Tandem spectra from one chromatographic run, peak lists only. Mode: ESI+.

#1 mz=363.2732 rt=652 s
Peak m/z	norm. int.
107.0856	12
109.0994	8
110.1041	9
119.0835	16
123.1191	13
135.1190	10
147.1159	9
149.1352	20
151.0569	10
156.8869	11
163.0561	18
163.1472	10
177.0736	18
183.1222	10
316.3024	9
360.3248	18
361.3365	10
363.2720	100

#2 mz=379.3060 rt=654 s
Peak m/z	norm. int.
93.0710	5
109.0994	8
119.0879	5
121.1039	5
133.0996	6
135.1162	7
137.1346	10
149.0222	6
161.1344	8
163.1444	11
177.0734	6
205.1980	6
327.3073	6
329.3174	6
377.1801	5
377.2874	94
377.3493	6
379.3022	100

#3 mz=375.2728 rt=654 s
Peak m/z	norm. int.
56.9822	12
107.0829	11
121.1019	11
123.1181	18
143.9834	12
147.1138	17
158.1103	10
161.0414	17
175.0559	17
177.0733	21
178.1242	12
189.0755	18
201.1660	11
245.2285	16
271.2393	10
372.3323	15
373.3172	10
375.2674	100

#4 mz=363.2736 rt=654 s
Peak m/z	norm. int.
119.0855	33
121.1060	26
123.1132	27
138.1423	25
139.0390	24
147.0253	24
149.0202	24
149.1308	35
155.0612	23
177.0773	26
205.2028	30
233.9745	23
271.2381	25
315.3010	26
343.3390	44
361.2382	34
361.3302	24
363.2711	100

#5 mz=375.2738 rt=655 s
Peak m/z	norm. int.
105.0713	100
112.1470	40
135.0348	34
135.1143	57
149.0213	58
157.1010	35
161.1316	50
163.1482	47
167.0320	62
189.1640	62
191.0915	56
203.1793	52
215.1791	34
281.2932	53
329.3260	46
355.3129	65
356.3222	45
372.3303	31

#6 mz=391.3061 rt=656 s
Peak m/z	norm. int.
117.0672	4
121.1060	6
135.1134	5
147.1178	4
149.0263	11
149.1322	6
161.1319	4
163.1525	6
177.1630	4
189.1642	4
215.1778	4
243.2086	5
245.1447	4
273.2556	4
279.0732	4
377.3634	5
389.2863	63
391.3019	100

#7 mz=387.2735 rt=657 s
Peak m/z	norm. int.
97.1014	19
105.0666	22
121.0994	17
135.1215	14
149.0265	23
149.0435	19
159.1200	13
161.0443	27
163.1488	14
175.1508	17
217.2019	16
231.2187	14
323.1552	17
343.3002	24
384.3363	15
385.2582	25
385.3114	19
387.2710	100

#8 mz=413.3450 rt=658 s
Peak m/z	norm. int.
125.1344	6
145.1046	6
149.1330	6
156.1355	7
157.1001	6
194.1014	6
199.0737	5
205.1995	10
207.2027	5
215.1407	10
325.3146	7
375.2710	12
395.2992	9
411.2727	24
411.3248	8
411.3589	7
411.4061	8
413.3414	100

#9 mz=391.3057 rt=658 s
Peak m/z	norm. int.
107.0897	4
121.1039	6
135.1169	5
149.0231	9
159.1156	4
161.1354	6
163.1496	6
175.1508	5
187.1544	4
190.1784	6
193.0802	4
221.1386	4
259.2003	4
285.2521	4
341.3260	5
371.9510	4
389.2862	49
391.3032	100

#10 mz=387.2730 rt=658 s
Peak m/z	norm. int.
107.0838	23
109.1030	23
135.1147	20
136.1232	26
149.0208	21
149.1311	40
161.0419	23
163.1536	23
175.0598	33
188.0643	25
189.0754	23
203.0880	50
314.1628	25
371.2729	21
384.3345	22
385.2060	20
385.2544	39
387.2722	100

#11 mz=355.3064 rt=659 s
Peak m/z	norm. int.
95.0860	3
107.0880	3
109.1031	3
121.1011	3
135.1142	3
137.1320	5
139.1422	5
173.0434	4
175.1133	3
189.1648	4
207.2104	5
303.3169	3
331.3010	5
353.2878	38
353.3751	5
355.3011	100

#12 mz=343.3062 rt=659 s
Peak m/z	norm. int.
341.2884	16
343.3027	100

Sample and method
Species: Cyanobacteria
Acquired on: maXis
Study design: A crude extract library of field-collected marine cyanobacteria from Panama and the Red Sea, profiled by LC-MS/MS for natural product discovery. Each run is a different field collection, with no designed comparison between groups.
Preparation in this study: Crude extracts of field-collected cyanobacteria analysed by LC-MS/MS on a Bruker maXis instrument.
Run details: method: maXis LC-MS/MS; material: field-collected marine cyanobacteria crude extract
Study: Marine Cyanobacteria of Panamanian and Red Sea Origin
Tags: cyanobacteria
MassIVE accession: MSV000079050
